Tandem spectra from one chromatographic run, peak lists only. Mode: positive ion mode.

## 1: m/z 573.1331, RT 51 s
1) [105.035 57]
2) [106.035 7]
3) [134.063 34]
4) [148.004 9]
5) [162.055 100]
6) [163.056 8]
7) [184.015 6]
8) [269.055 7]
9) [287.023 8]
10) [287.070 19]
11) [304.008 5]
12) [309.048 13]
13) [343.007 10]
14) [344.039 6]

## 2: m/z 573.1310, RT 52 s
1) [105.036 37]
2) [126.023 8]
3) [134.061 27]
4) [152.065 5]
5) [162.055 100]
6) [163.042 6]
7) [163.060 14]
8) [287.026 6]
9) [287.067 22]
10) [309.053 5]
11) [331.035 4]
12) [339.033 4]
13) [343.022 9]
14) [361.033 10]

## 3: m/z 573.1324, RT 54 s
1) [105.036 28]
2) [134.062 19]
3) [162.057 100]
4) [163.058 15]
5) [287.071 21]
6) [309.054 6]
7) [343.033 7]
8) [361.035 6]

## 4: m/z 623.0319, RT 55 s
1) [289.942 6]
2) [331.954 12]
3) [351.960 9]
4) [353.955 5]
5) [393.969 22]
6) [413.976 15]
7) [415.970 16]
8) [455.987 21]
9) [475.993 22]
10) [477.989 41]
11) [540.006 100]
12) [541.009 12]
13) [558.016 33]
14) [623.031 88]

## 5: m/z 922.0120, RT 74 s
1) [191.062 3]
2) [204.061 3]
3) [207.075 3]
4) [301.094 4]
5) [301.135 4]
6) [323.072 8]
7) [345.046 6]
8) [357.047 4]
9) [604.055 4]
10) [646.079 4]
11) [661.080 6]
12) [667.113 4]
13) [789.992 5]
14) [922.015 100]

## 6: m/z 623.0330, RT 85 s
1) [289.944 10]
2) [331.954 13]
3) [351.960 8]
4) [353.958 6]
5) [393.967 20]
6) [413.976 13]
7) [415.971 14]
8) [455.988 24]
9) [475.992 22]
10) [477.988 40]
11) [540.005 100]
12) [541.008 13]
13) [558.014 34]
14) [623.033 93]

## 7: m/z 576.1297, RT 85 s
1) [105.035 11]
2) [210.042 19]
3) [228.055 42]
4) [236.019 13]
5) [254.034 100]
6) [255.035 10]
7) [258.031 8]
8) [272.046 35]
9) [277.047 8]
10) [327.098 13]
11) [345.112 15]
12) [397.069 10]
13) [415.076 25]
14) [416.085 10]

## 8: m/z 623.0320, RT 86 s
1) [289.945 8]
2) [331.956 13]
3) [351.960 8]
4) [393.969 23]
5) [413.975 14]
6) [415.970 16]
7) [455.989 17]
8) [457.982 7]
9) [475.993 24]
10) [477.989 35]
11) [540.008 100]
12) [541.007 9]
13) [558.017 33]
14) [623.032 82]

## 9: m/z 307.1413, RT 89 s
1) [105.035 56]
2) [126.096 13]
3) [198.026 12]
4) [210.046 31]
5) [228.058 19]
6) [231.089 26]
7) [243.088 57]
8) [244.091 18]
9) [258.029 15]
10) [259.081 100]
11) [260.086 36]
12) [273.092 10]
13) [274.102 13]
14) [289.126 11]

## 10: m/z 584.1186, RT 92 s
1) [105.036 9]
2) [210.045 12]
3) [224.029 100]
4) [225.036 17]
5) [228.056 17]
6) [240.018 8]
7) [254.033 43]
8) [258.029 67]
9) [259.037 11]
10) [272.045 16]
11) [276.043 13]
12) [401.059 14]
13) [419.043 11]
14) [419.072 15]

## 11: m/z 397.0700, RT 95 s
1) [105.040 11]
2) [155.121 7]
3) [174.019 15]
4) [192.035 31]
5) [210.045 79]
6) [215.093 8]
7) [217.973 11]
8) [218.008 8]
9) [228.053 100]
10) [229.059 7]
11) [254.012 17]
12) [254.039 39]
13) [272.001 7]
14) [272.048 9]

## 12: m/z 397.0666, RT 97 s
1) [106.041 5]
2) [144.088 8]
3) [174.024 12]
4) [192.035 17]
5) [210.046 51]
6) [211.045 5]
7) [219.015 5]
8) [228.056 100]
9) [229.057 6]
10) [236.027 9]
11) [251.068 5]
12) [254.036 49]
13) [272.033 12]
14) [327.098 5]

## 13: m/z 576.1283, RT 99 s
1) [105.038 9]
2) [192.030 12]
3) [210.044 34]
4) [218.014 6]
5) [228.055 54]
6) [236.024 13]
7) [254.034 100]
8) [255.038 11]
9) [272.045 37]
10) [327.099 14]
11) [345.113 22]
12) [358.055 6]
13) [397.069 19]
14) [415.080 38]

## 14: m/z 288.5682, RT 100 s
1) [105.036 47]
2) [174.023 6]
3) [192.033 15]
4) [210.042 35]
5) [211.048 5]
6) [214.023 5]
7) [227.117 13]
8) [228.055 60]
9) [236.020 6]
10) [245.130 19]
11) [254.033 31]
12) [255.037 6]
13) [272.043 11]
14) [273.122 100]

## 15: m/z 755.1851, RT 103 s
1) [228.062 5]
2) [236.027 5]
3) [254.035 31]
4) [255.044 6]
5) [272.043 14]
6) [327.100 9]
7) [345.116 13]
8) [371.063 5]
9) [371.091 12]
10) [397.070 29]
11) [398.077 9]
12) [415.081 100]
13) [416.085 23]
14) [438.077 5]

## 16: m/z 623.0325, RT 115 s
1) [289.942 8]
2) [331.955 13]
3) [351.964 11]
4) [393.968 25]
5) [413.976 16]
6) [415.974 15]
7) [455.988 21]
8) [457.986 8]
9) [475.994 20]
10) [477.987 37]
11) [540.007 100]
12) [541.009 13]
13) [558.018 37]
14) [623.033 89]

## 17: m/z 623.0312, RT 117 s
1) [289.946 8]
2) [331.954 15]
3) [351.962 9]
4) [393.970 27]
5) [413.978 17]
6) [415.972 14]
7) [455.986 25]
8) [457.980 9]
9) [475.994 28]
10) [477.989 41]
11) [540.007 100]
12) [541.008 15]
13) [558.020 36]
14) [623.032 98]

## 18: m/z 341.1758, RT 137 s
1) [136.077 13]
2) [138.048 10]
3) [140.083 10]
4) [152.061 11]
5) [180.043 11]
6) [180.068 100]
7) [181.063 9]
8) [182.092 10]
9) [183.107 9]
10) [184.111 7]
11) [186.090 23]
12) [198.091 22]
13) [200.098 7]
14) [210.114 31]

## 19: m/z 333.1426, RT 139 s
1) [136.080 6]
2) [149.066 8]
3) [200.100 7]
4) [200.133 8]
5) [227.121 26]
6) [228.108 12]
7) [229.090 7]
8) [255.111 26]
9) [273.124 100]
10) [274.106 20]
11) [274.129 21]
12) [275.136 6]
13) [315.137 19]
14) [333.144 8]

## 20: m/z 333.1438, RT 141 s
1) [149.022 9]
2) [227.119 23]
3) [228.105 13]
4) [230.079 7]
5) [230.107 6]
6) [245.101 12]
7) [245.125 15]
8) [255.114 34]
9) [256.113 11]
10) [269.130 9]
11) [272.035 7]
12) [273.121 100]
13) [274.121 29]
14) [315.139 33]

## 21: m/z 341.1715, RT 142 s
1) [132.074 11]
2) [136.085 15]
3) [138.059 23]
4) [152.071 18]
5) [164.056 8]
6) [180.066 100]
7) [182.095 12]
8) [186.090 15]
9) [198.085 34]
10) [200.109 13]
11) [201.116 9]
12) [210.098 14]
13) [210.117 19]
14) [214.082 6]

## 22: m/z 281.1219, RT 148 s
1) [108.046 76]
2) [121.047 8]
3) [124.089 91]
4) [125.080 13]
5) [149.026 99]
6) [150.029 11]
7) [156.015 49]
8) [157.016 11]
9) [186.036 18]
10) [204.044 100]
11) [205.043 8]
12) [213.111 29]
13) [214.122 14]
14) [279.091 24]

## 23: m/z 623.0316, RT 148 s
1) [289.946 10]
2) [331.956 15]
3) [351.959 11]
4) [353.953 6]
5) [393.970 25]
6) [413.975 15]
7) [415.972 14]
8) [455.989 20]
9) [475.992 26]
10) [477.988 38]
11) [540.007 100]
12) [541.012 15]
13) [558.015 30]
14) [623.032 82]

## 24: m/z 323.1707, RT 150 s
1) [95.087 16]
2) [132.076 33]
3) [133.085 8]
4) [136.078 6]
5) [138.089 7]
6) [140.078 11]
7) [163.095 15]
8) [164.107 58]
9) [165.109 9]
10) [181.083 14]
11) [182.094 41]
12) [186.090 20]
13) [192.101 100]
14) [194.115 20]

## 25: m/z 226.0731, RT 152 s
1) [106.069 8]
2) [108.085 10]
3) [110.060 6]
4) [122.059 11]
5) [134.063 22]
6) [136.079 15]
7) [138.054 11]
8) [148.037 7]
9) [162.057 19]
10) [164.073 100]
11) [165.076 13]
12) [166.050 11]
13) [180.070 6]
14) [209.068 7]

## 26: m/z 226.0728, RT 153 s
1) [108.086 8]
2) [134.061 23]
3) [135.068 10]
4) [136.073 15]
5) [138.057 6]
6) [146.065 5]
7) [148.044 10]
8) [162.047 10]
9) [163.061 7]
10) [164.072 100]
11) [165.078 22]
12) [166.055 13]
13) [180.069 15]
14) [208.060 10]

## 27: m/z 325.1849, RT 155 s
1) [132.080 37]
2) [136.089 21]
3) [152.111 11]
4) [163.088 8]
5) [164.109 15]
6) [166.124 8]
7) [181.098 22]
8) [182.093 100]
9) [183.098 18]
10) [192.102 12]
11) [194.087 12]
12) [194.117 62]
13) [195.120 11]
14) [325.184 10]

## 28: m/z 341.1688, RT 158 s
1) [136.078 6]
2) [138.056 26]
3) [138.092 5]
4) [152.072 20]
5) [164.071 12]
6) [180.067 100]
7) [181.071 11]
8) [198.078 12]

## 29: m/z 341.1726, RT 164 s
1) [124.078 15]
2) [126.093 10]
3) [136.078 19]
4) [138.053 17]
5) [138.091 14]
6) [152.055 9]
7) [164.046 8]
8) [164.074 20]
9) [180.066 100]
10) [181.067 9]
11) [198.080 19]
12) [257.134 10]
13) [258.097 8]
14) [304.104 7]

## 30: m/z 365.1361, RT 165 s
1) [164.074 32]
2) [166.051 39]
3) [208.061 36]
4) [226.086 71]
5) [241.098 100]
6) [256.099 37]
7) [268.100 39]
8) [269.097 40]
9) [283.108 36]
10) [284.089 37]
11) [287.101 81]
12) [301.116 63]
13) [319.130 31]
14) [347.122 91]

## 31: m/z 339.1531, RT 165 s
1) [124.076 6]
2) [136.072 9]
3) [138.057 14]
4) [138.095 11]
5) [152.053 6]
6) [152.074 19]
7) [162.052 6]
8) [164.069 4]
9) [180.066 100]
10) [181.072 12]
11) [198.078 16]
12) [258.115 13]
13) [264.083 5]
14) [304.110 4]

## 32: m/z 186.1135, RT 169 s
1) [96.048 7]
2) [97.061 10]
3) [98.098 21]
4) [108.080 7]
5) [110.100 12]
6) [124.079 5]
7) [125.095 4]
8) [126.093 100]
9) [127.096 7]
10) [138.094 26]
11) [156.110 4]
12) [186.112 9]

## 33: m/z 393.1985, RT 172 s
1) [126.092 7]
2) [186.117 7]
3) [208.096 100]
4) [209.098 9]
5) [210.110 9]
6) [216.157 8]
7) [247.068 17]
8) [273.063 11]
9) [275.063 29]
10) [293.072 56]
11) [294.078 8]
12) [295.071 36]
13) [313.079 84]
14) [314.083 12]

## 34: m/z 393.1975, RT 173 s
1) [126.091 4]
2) [208.094 100]
3) [209.099 9]
4) [216.160 4]
5) [247.069 12]
6) [273.066 7]
7) [275.060 14]
8) [293.073 34]
9) [294.068 4]
10) [295.067 33]
11) [296.070 5]
12) [313.078 61]
13) [314.081 8]

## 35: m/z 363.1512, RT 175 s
1) [126.094 39]
2) [186.111 32]
3) [207.052 20]
4) [208.069 25]
5) [208.094 50]
6) [220.059 100]
7) [226.086 19]
8) [240.099 20]
9) [241.098 17]
10) [256.098 32]
11) [283.111 20]
12) [284.091 30]
13) [301.118 33]
14) [363.153 73]

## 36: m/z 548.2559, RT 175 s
1) [126.096 8]
2) [180.066 6]
3) [182.085 6]
4) [186.113 9]
5) [198.078 7]
6) [206.045 8]
7) [208.093 19]
8) [220.050 16]
9) [313.072 5]
10) [319.141 6]
11) [347.115 7]
12) [361.143 9]
13) [363.152 100]
14) [364.154 34]

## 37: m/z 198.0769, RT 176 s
1) [110.063 12]
2) [111.061 6]
3) [120.046 10]
4) [135.098 5]
5) [136.080 6]
6) [138.057 100]
7) [138.091 5]
8) [139.061 12]
9) [152.076 8]
10) [166.040 9]
11) [174.966 6]
12) [180.065 9]
13) [181.072 4]
14) [198.075 5]

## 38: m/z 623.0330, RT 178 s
1) [289.941 8]
2) [331.955 12]
3) [351.953 9]
4) [393.969 25]
5) [413.975 15]
6) [415.977 15]
7) [455.988 20]
8) [475.992 24]
9) [477.987 36]
10) [478.992 6]
11) [540.007 100]
12) [541.010 14]
13) [558.015 34]
14) [623.030 90]

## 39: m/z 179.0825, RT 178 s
1) [106.067 49]
2) [107.071 6]
3) [109.085 4]
4) [110.064 9]
5) [124.078 8]
6) [134.063 100]
7) [135.065 25]
8) [136.078 8]
9) [138.058 8]
10) [162.055 18]

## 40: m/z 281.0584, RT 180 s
1) [121.036 4]
2) [128.051 29]
3) [140.075 6]
4) [146.062 100]
5) [147.065 10]
6) [149.024 41]
7) [174.055 9]
8) [182.083 4]
9) [218.085 10]
10) [281.054 10]

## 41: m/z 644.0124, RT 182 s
1) [131.048 10]
2) [164.071 60]
3) [182.083 100]
4) [204.064 9]
5) [289.156 18]
6) [301.112 10]
7) [317.150 9]
8) [318.135 9]
9) [325.178 8]
10) [347.150 18]
11) [348.165 10]
12) [363.103 9]
13) [363.130 12]
14) [500.059 12]

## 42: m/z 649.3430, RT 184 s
1) [164.072 45]
2) [165.075 4]
3) [182.082 100]
4) [183.085 10]
5) [325.173 5]

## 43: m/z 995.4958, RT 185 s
1) [345.141 100]
2) [346.144 21]
3) [347.157 86]
4) [348.159 16]

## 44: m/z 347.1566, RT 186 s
1) [148.075 6]
2) [164.074 4]
3) [165.077 6]
4) [204.008 5]
5) [204.064 100]
6) [205.066 11]
7) [206.043 6]
8) [207.052 5]
9) [238.039 5]
10) [255.110 5]
11) [256.050 9]
12) [273.104 5]
13) [345.137 30]
14) [347.158 66]

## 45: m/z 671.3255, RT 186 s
1) [164.073 4]
2) [182.081 5]
3) [204.065 13]
4) [345.141 100]
5) [346.146 23]
6) [347.157 89]
7) [348.158 16]

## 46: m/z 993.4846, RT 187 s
1) [182.082 13]
2) [345.048 4]
3) [345.138 100]
4) [346.114 8]
5) [346.147 16]
6) [347.100 5]
7) [347.149 45]
8) [348.136 6]
9) [348.168 6]

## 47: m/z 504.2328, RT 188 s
1) [164.071 21]
2) [283.102 12]
3) [301.119 44]
4) [302.112 16]
5) [319.130 100]
6) [320.130 21]
7) [345.098 11]
8) [347.152 12]
9) [361.138 47]
10) [379.146 9]
11) [485.162 11]
12) [486.227 60]
13) [487.221 15]
14) [504.235 51]

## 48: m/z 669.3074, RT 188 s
1) [164.071 17]
2) [167.056 11]
3) [182.080 22]
4) [204.063 16]
5) [301.120 23]
6) [325.023 10]
7) [333.133 10]
8) [345.094 10]
9) [345.138 38]
10) [346.146 19]
11) [347.157 100]
12) [348.142 10]
13) [348.165 11]
14) [491.141 10]

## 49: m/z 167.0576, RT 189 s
1) [107.052 45]
2) [111.049 31]
3) [127.008 33]
4) [133.012 33]
5) [149.050 42]
6) [151.024 100]
7) [156.989 34]
8) [167.056 76]

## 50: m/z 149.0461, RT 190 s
1) [107.059 22]
2) [115.004 21]
3) [133.015 100]
4) [137.085 20]
5) [138.989 24]

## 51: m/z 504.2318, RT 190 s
1) [126.096 11]
2) [164.061 11]
3) [301.116 29]
4) [302.101 14]
5) [303.108 10]
6) [319.129 100]
7) [320.118 11]
8) [343.125 10]
9) [361.140 38]
10) [379.128 10]
11) [485.157 17]
12) [486.200 36]
13) [487.228 17]
14) [504.232 41]

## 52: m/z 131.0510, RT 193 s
1) [102.050 11]
2) [103.057 100]
3) [104.058 13]

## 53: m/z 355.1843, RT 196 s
1) [152.072 55]
2) [153.077 5]
3) [166.087 11]
4) [194.082 100]
5) [195.086 11]
6) [212.092 12]

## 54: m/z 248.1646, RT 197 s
1) [131.087 10]
2) [174.098 6]
3) [174.129 52]
4) [175.135 13]
5) [176.140 6]
6) [184.113 5]
7) [220.134 100]
8) [221.137 10]
9) [248.164 56]

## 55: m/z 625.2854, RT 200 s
1) [164.072 11]
2) [182.083 12]
3) [241.097 6]
4) [255.112 100]
5) [256.115 15]
6) [257.125 5]
7) [283.107 14]
8) [301.116 77]
9) [302.122 13]
10) [540.009 6]
11) [622.027 33]
12) [623.033 12]

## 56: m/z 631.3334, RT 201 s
1) [126.091 8]
2) [136.077 5]
3) [150.058 7]
4) [164.073 65]
5) [165.074 6]
6) [182.082 100]
7) [183.086 10]
8) [272.128 6]
9) [289.154 33]
10) [290.142 12]
11) [291.166 21]
12) [307.161 23]
13) [308.168 5]
14) [309.177 10]

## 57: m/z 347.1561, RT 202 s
1) [148.004 44]
2) [148.076 12]
3) [149.007 8]
4) [164.073 16]
5) [204.066 100]
6) [205.061 10]
7) [220.131 7]
8) [238.039 7]
9) [240.101 8]
10) [255.106 8]
11) [256.049 28]
12) [256.092 9]
13) [300.132 7]
14) [347.157 94]

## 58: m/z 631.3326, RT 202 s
1) [126.093 6]
2) [164.071 70]
3) [165.078 9]
4) [166.086 6]
5) [182.084 100]
6) [183.089 16]
7) [243.121 7]
8) [272.133 8]
9) [289.155 43]
10) [290.141 12]
11) [291.174 16]
12) [307.162 29]
13) [309.182 9]
14) [347.160 15]

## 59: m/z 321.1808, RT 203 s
1) [126.024 61]
2) [148.081 37]
3) [164.071 37]
4) [196.099 100]
5) [226.076 55]
6) [240.092 37]
7) [241.097 100]
8) [242.096 29]
9) [243.114 85]
10) [255.115 32]
11) [257.128 50]
12) [258.116 52]
13) [283.104 30]
14) [285.121 81]

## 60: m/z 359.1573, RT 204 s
1) [134.063 15]
2) [148.079 14]
3) [162.057 41]
4) [165.093 51]
5) [166.093 25]
6) [180.068 25]
7) [182.070 12]
8) [204.062 31]
9) [206.047 15]
10) [245.046 43]
11) [257.086 17]
12) [258.093 13]
13) [331.166 14]
14) [359.155 100]

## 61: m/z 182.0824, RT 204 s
1) [103.055 4]
2) [105.055 10]
3) [106.068 70]
4) [107.043 8]
5) [107.066 8]
6) [134.035 8]
7) [134.061 100]
8) [135.065 13]
9) [136.061 12]
10) [136.080 50]
11) [137.069 7]
12) [144.043 8]
13) [162.055 10]

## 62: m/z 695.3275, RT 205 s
1) [166.085 5]
2) [180.068 5]
3) [182.082 6]
4) [212.093 11]
5) [257.130 7]
6) [291.171 5]
7) [303.139 8]
8) [319.166 5]
9) [357.146 8]
10) [359.156 100]
11) [360.153 21]
12) [361.145 6]
13) [361.170 5]
14) [377.167 23]

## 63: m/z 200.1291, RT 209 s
1) [98.100 13]
2) [109.065 5]
3) [122.090 5]
4) [126.060 7]
5) [126.094 100]
6) [127.097 9]
7) [138.094 6]

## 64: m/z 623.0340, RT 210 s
1) [257.128 29]
2) [303.134 29]
3) [331.952 11]
4) [351.958 9]
5) [393.969 21]
6) [413.982 14]
7) [415.971 14]
8) [455.987 17]
9) [475.994 19]
10) [477.988 34]
11) [540.006 95]
12) [541.006 12]
13) [558.019 33]
14) [623.034 100]

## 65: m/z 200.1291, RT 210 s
1) [97.053 5]
2) [97.072 8]
3) [98.099 20]
4) [102.060 5]
5) [109.063 7]
6) [123.085 5]
7) [126.047 4]
8) [126.093 100]
9) [127.097 11]
10) [137.081 6]
11) [165.050 4]
12) [172.081 8]
13) [183.093 4]
14) [187.118 5]

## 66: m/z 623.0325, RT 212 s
1) [289.945 7]
2) [331.954 12]
3) [351.962 10]
4) [393.971 24]
5) [413.979 14]
6) [415.972 13]
7) [455.989 19]
8) [457.981 7]
9) [475.996 26]
10) [477.987 33]
11) [540.006 100]
12) [541.005 10]
13) [558.017 35]
14) [623.034 86]

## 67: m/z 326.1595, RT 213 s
1) [98.101 9]
2) [126.094 46]
3) [127.094 10]
4) [134.020 11]
5) [136.076 31]
6) [152.069 9]
7) [164.072 96]
8) [165.070 10]
9) [182.090 10]
10) [194.120 9]
11) [202.037 14]
12) [220.042 100]
13) [221.034 10]
14) [233.037 11]

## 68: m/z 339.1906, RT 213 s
1) [124.076 4]
2) [136.077 44]
3) [148.074 5]
4) [164.072 100]
5) [165.077 10]
6) [166.086 6]
7) [182.086 7]

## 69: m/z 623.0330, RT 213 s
1) [289.944 10]
2) [331.952 14]
3) [351.959 8]
4) [393.969 28]
5) [413.978 18]
6) [415.973 20]
7) [455.990 20]
8) [457.985 7]
9) [475.993 24]
10) [477.989 44]
11) [540.007 100]
12) [541.010 14]
13) [558.020 33]
14) [623.032 86]

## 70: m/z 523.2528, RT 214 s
1) [119.088 13]
2) [135.119 15]
3) [147.121 30]
4) [148.005 29]
5) [152.066 14]
6) [173.097 16]
7) [175.112 33]
8) [209.138 14]
9) [255.210 30]
10) [311.195 22]
11) [329.214 100]
12) [330.207 15]
13) [347.217 35]
14) [523.251 53]

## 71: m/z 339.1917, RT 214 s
1) [136.078 44]
2) [148.076 8]
3) [164.072 100]
4) [165.076 7]
5) [166.089 7]
6) [182.082 16]
7) [195.129 4]
8) [234.016 7]

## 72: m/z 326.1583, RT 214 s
1) [126.093 28]
2) [128.070 12]
3) [136.079 66]
4) [137.082 14]
5) [153.071 35]
6) [163.065 15]
7) [163.082 17]
8) [164.072 89]
9) [182.085 12]
10) [192.100 15]
11) [220.043 100]
12) [233.038 15]
13) [265.103 25]
14) [309.096 14]

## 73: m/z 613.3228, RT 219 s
1) [122.063 5]
2) [138.093 7]
3) [140.111 7]
4) [150.057 23]
5) [164.072 8]
6) [244.135 7]
7) [272.127 28]
8) [273.130 6]
9) [289.154 100]
10) [290.139 46]
11) [291.145 9]
12) [307.163 62]
13) [308.168 10]
14) [361.172 12]

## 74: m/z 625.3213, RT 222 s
1) [393.973 4]
2) [455.984 4]
3) [475.986 5]
4) [477.991 7]
5) [540.004 16]
6) [541.001 5]
7) [558.019 6]
8) [622.029 100]
9) [623.033 35]

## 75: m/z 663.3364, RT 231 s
1) [208.065 22]
2) [255.116 26]
3) [315.137 28]
4) [319.236 21]
5) [333.242 23]
6) [337.255 62]
7) [338.249 19]
8) [341.149 20]
9) [343.120 22]
10) [343.159 100]
11) [373.172 27]
12) [393.176 19]
13) [462.266 56]
14) [463.274 23]

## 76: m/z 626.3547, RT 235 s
1) [168.105 25]
2) [291.167 34]
3) [358.174 13]
4) [359.182 15]
5) [471.262 10]
6) [541.009 16]
7) [606.334 11]
8) [608.344 100]
9) [609.342 38]
10) [610.344 9]
11) [623.031 89]
12) [623.977 10]
13) [624.034 28]
14) [626.354 29]

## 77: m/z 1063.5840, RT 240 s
1) [460.252 4]
2) [478.260 100]
3) [479.265 30]
4) [480.261 8]
5) [496.271 37]
6) [497.275 11]
7) [514.283 27]
8) [515.284 8]
9) [532.293 15]
10) [533.295 5]

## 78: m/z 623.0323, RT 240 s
1) [289.944 7]
2) [331.952 11]
3) [351.960 8]
4) [353.956 6]
5) [393.969 23]
6) [413.976 15]
7) [415.972 15]
8) [455.987 19]
9) [475.994 22]
10) [477.988 38]
11) [540.007 100]
12) [541.010 12]
13) [558.017 34]
14) [623.032 94]

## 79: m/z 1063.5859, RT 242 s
1) [307.242 5]
2) [460.251 5]
3) [478.260 100]
4) [479.268 35]
5) [480.265 11]
6) [481.278 4]
7) [496.272 40]
8) [497.274 12]
9) [498.279 5]
10) [514.283 18]
11) [515.288 7]
12) [532.295 10]
13) [554.281 5]

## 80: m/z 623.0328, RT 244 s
1) [285.122 7]
2) [289.944 11]
3) [331.954 17]
4) [351.959 9]
5) [393.973 25]
6) [413.975 18]
7) [415.972 15]
8) [455.987 23]
9) [475.993 25]
10) [477.989 39]
11) [540.007 99]
12) [541.005 14]
13) [558.015 31]
14) [623.034 100]

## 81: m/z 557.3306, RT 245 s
1) [147.120 6]
2) [148.006 8]
3) [161.134 9]
4) [173.135 9]
5) [199.145 6]
6) [213.166 5]
7) [299.232 7]
8) [305.226 7]
9) [323.234 30]
10) [324.240 10]
11) [341.125 5]
12) [341.245 100]
13) [342.244 27]
14) [359.258 23]

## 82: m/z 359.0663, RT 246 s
1) [278.066 13]
2) [290.067 19]
3) [309.029 76]
4) [310.035 11]
5) [323.046 40]
6) [324.042 9]
7) [326.033 44]
8) [327.038 10]
9) [328.029 8]
10) [329.020 56]
11) [330.023 8]
12) [341.056 17]
13) [344.042 100]
14) [345.046 16]

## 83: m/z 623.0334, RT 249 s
1) [331.954 10]
2) [351.959 9]
3) [393.971 22]
4) [413.975 14]
5) [415.972 12]
6) [455.986 21]
7) [457.984 7]
8) [475.995 22]
9) [477.990 40]
10) [478.985 6]
11) [540.007 100]
12) [541.010 14]
13) [558.016 29]
14) [623.032 98]

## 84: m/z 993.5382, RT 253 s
1) [464.282 100]
2) [465.284 29]
3) [466.283 9]
4) [482.291 39]
5) [483.296 11]
6) [500.302 31]
7) [501.309 11]

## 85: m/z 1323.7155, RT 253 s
1) [464.280 89]
2) [465.285 27]
3) [466.282 8]
4) [480.278 4]
5) [482.291 67]
6) [483.296 18]
7) [484.293 5]
8) [498.287 7]
9) [500.301 100]
10) [501.304 31]
11) [502.300 12]
12) [516.300 7]
13) [662.353 12]

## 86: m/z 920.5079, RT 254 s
1) [462.268 39]
2) [463.270 11]
3) [464.282 100]
4) [465.286 27]
5) [466.277 8]
6) [480.275 27]
7) [481.277 7]
8) [482.292 32]
9) [483.292 9]
10) [498.287 23]
11) [499.291 10]
12) [500.302 23]
13) [501.302 8]
14) [516.297 17]

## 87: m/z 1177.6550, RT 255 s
1) [337.250 12]
2) [462.265 100]
3) [463.271 29]
4) [464.282 56]
5) [465.286 20]
6) [480.277 44]
7) [481.283 17]
8) [482.291 21]
9) [498.288 46]
10) [499.292 12]
11) [500.294 17]
12) [501.308 4]
13) [516.297 22]
14) [517.299 8]

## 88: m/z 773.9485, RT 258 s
1) [401.301 5]
2) [462.268 8]
3) [480.276 100]
4) [481.280 30]
5) [482.277 9]
6) [498.289 14]
7) [516.293 5]

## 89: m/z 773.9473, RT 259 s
1) [462.266 10]
2) [480.276 100]
3) [481.279 29]
4) [482.278 10]
5) [498.289 12]
6) [499.288 4]
7) [516.301 4]

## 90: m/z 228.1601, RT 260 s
1) [98.099 12]
2) [108.084 5]
3) [126.061 5]
4) [126.094 100]
5) [127.097 5]
6) [145.099 8]
7) [181.104 6]
8) [186.116 25]

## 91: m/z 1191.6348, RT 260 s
1) [464.281 100]
2) [465.287 31]
3) [466.282 8]
4) [480.277 29]
5) [481.284 8]
6) [482.292 62]
7) [483.296 18]
8) [498.288 8]
9) [500.302 64]
10) [501.308 22]
11) [502.303 7]
12) [640.317 18]
13) [658.328 19]
14) [676.335 6]

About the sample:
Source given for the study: animalia
MS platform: maXis
Preparation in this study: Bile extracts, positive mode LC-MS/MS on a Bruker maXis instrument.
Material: bile
Method: positive mode LC-MS/MS, maXis
Data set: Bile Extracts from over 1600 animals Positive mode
